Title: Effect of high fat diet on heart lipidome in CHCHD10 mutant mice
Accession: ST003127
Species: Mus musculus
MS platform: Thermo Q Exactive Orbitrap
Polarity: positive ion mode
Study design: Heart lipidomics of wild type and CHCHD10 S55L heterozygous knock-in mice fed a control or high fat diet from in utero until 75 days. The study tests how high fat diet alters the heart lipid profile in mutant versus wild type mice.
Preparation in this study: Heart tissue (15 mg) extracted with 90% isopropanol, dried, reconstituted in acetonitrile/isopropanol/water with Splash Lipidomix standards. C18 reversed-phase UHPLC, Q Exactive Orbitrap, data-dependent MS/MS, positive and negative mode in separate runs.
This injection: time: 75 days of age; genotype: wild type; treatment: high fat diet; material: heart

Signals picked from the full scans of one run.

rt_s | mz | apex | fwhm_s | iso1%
1463 | 978.8460 | 4.0e7 | 10 | 75
1463 | 810.7532 | 9.1e6 | 10 | 65
1464 | 931.7713 | 7.4e6 | 10 | 52
1464 | 957.7866 | 6.6e6 | 7 | -
1464 | 1004.8603 | 6.0e6 | 10 | 74
1468 | 972.8933 | 3.8e7 | 17 | 72
1468 | 907.7705 | 2.4e7 | 20 | 50
1469 | 902.8154 | 2.5e9 | 14 | 65
1469 | 928.8304 | 2.6e8 | 16 | 67
1469 | 986.9095 | 4.7e7 | 17 | 75
1469 | 876.7292 | 1.5e7 | 12 | -
1470 | 603.5340 | 6.5e7 | 12 | 44
1470 | 946.8780 | 4.2e7 | 16 | 65
1470 | 876.7114 | 1.7e7 | 13 | 60
1470 | 876.6857 | 5.9e6 | 12 | -
1471 | 577.5184 | 7.4e7 | 12 | 41
1471 | 885.7936 | 6.7e6 | 13 | -
1473 | 876.8002 | 2.8e9 | 13 | 62
1473 | 960.8932 | 5.0e7 | 17 | 77
1473 | 906.8265 | 2.5e7 | 14 | 17
1473 | 934.8771 | 2.3e7 | 14 | 82
1474 | 850.7847 | 1.1e9 | 12 | 58
1474 | 908.8079 | 1.0e7 | 10 | 51
1474 | 605.5486 | 7.5e6 | 7 | 58
1475 | 551.5029 | 1.6e7 | 12 | 44
1476 | 824.7690 | 8.8e7 | 12 | 55
1476 | 920.8619 | 1.8e7 | 14 | 73
1477 | 714.6170 | 7.2e6 | 11 | -
1479 | 936.8844 | 6.8e6 | 13 | -
1480 | 881.7557 | 1.8e7 | 19 | 75
1480 | 910.8208 | 1.5e7 | 11 | 62
1480 | 855.7396 | 7.2e6 | 16 | 62
1481 | 954.8464 | 9.8e7 | 12 | 64
1481 | 980.8618 | 2.6e7 | 13 | 74
1481 | 884.8048 | 7.2e6 | 11 | 61
1482 | 890.8159 | 1.3e8 | 11 | 62
1482 | 916.8311 | 5.6e7 | 11 | 75
1482 | 942.8464 | 9.1e6 | 12 | -
1483 | 864.8007 | 7.4e7 | 10 | 62
1485 | 838.7843 | 8.9e6 | 11 | 58
1488 | 369.3512 | 4.4e7 | 8 | 29
1488 | 690.6175 | 3.8e7 | 8 | 53
1488 | 1014.9393 | 1.2e7 | 10 | 60
1488 | 860.8065 | 9.4e6 | 7 | 63
1488 | 935.8010 | 8.5e6 | 11 | 52
1489 | 930.8466 | 4.1e8 | 12 | 68
1489 | 956.8613 | 5.3e7 | 16 | 70
1489 | 1000.9247 | 7.4e6 | 13 | 84
1489 | 631.5652 | 6.0e6 | 8 | 45
1491 | 974.9098 | 3.7e7 | 12 | 71
1492 | 904.8314 | 2.0e9 | 12 | 65
1492 | 988.9247 | 5.4e7 | 12 | 66
1493 | 605.5499 | 3.8e7 | 11 | 39
1493 | 962.9082 | 3.4e7 | 12 | 65
1493 | 909.7856 | 2.8e7 | 17 | 57
1494 | 878.8162 | 1.2e9 | 11 | 62
1494 | 948.8931 | 2.9e7 | 11 | 66
1494 | 936.8370 | 1.1e7 | 10 | 78
1494 | 579.5347 | 1.1e7 | 11 | 47
1494 | 905.7601 | 6.7e6 | 14 | -
1496 | 883.7717 | 1.5e7 | 17 | 63
1497 | 852.8002 | 8.9e7 | 12 | 56
1502 | 982.8770 | 1.2e7 | 17 | 70
1502 | 938.8520 | 9.7e6 | 12 | 68
1503 | 918.8468 | 3.6e7 | 11 | 64
1503 | 944.8619 | 1.3e7 | 13 | 73
1503 | 912.8357 | 1.1e7 | 14 | 64
1503 | 666.6176 | 1.0e7 | 7 | 53
1505 | 892.8317 | 3.7e7 | 10 | 59
1509 | 862.8215 | 1.8e7 | 10 | 57
1509 | 888.8370 | 8.9e6 | 10 | 63
1510 | 984.8934 | 1.5e7 | 11 | 77
1510 | 836.8057 | 1.1e7 | 8 | 60
1511 | 958.8780 | 5.8e7 | 10 | 68
1512 | 932.8624 | 2.1e8 | 8 | 68
1512 | 937.8169 | 1.0e7 | 10 | 51
1514 | 906.8471 | 4.6e8 | 8 | 65
1514 | 911.8020 | 2.2e7 | 10 | 58
1514 | 990.9402 | 1.1e7 | 8 | 70
1514 | 964.8709 | 1.0e7 | 8 | 68
1514 | 605.5499 | 9.9e6 | 8 | 46
1514 | 976.9251 | 7.9e6 | 8 | 69
1515 | 880.8305 | 3.6e7 | 10 | 56
1518 | 914.8520 | 6.2e6 | 11 | 61
1520 | 946.8779 | 1.0e7 | 11 | 69
1520 | 966.8829 | 7.5e6 | 11 | 68
1520 | 940.8673 | 7.3e6 | 13 | 67
1522 | 920.8623 | 8.8e6 | 10 | 62
1523 | 369.3513 | 1.8e7 | 8 | 29
1527 | 986.9097 | 1.4e7 | 11 | 73
1527 | 890.8530 | 9.2e6 | 8 | 62
1527 | 916.8686 | 6.5e6 | 10 | 66
1528 | 864.8373 | 1.1e7 | 8 | 62
1529 | 960.8940 | 2.6e7 | 10 | 70
1530 | 934.8782 | 3.0e7 | 8 | 63
1538 | 1195.1239 | 9.8e6 | 8 | 90
1656 | 810.5996 | 1.9e7 | 6 | 49
1656 | 834.5996 | 1.3e7 | 6 | 52
1656 | 788.6153 | 9.6e6 | 6 | 48
1656 | 806.5687 | 8.8e6 | 7 | 51
1656 | 760.5843 | 8.7e6 | 6 | 45
1656 | 782.5686 | 7.7e6 | 6 | 49
1656 | 786.6000 | 7.2e6 | 6 | 49
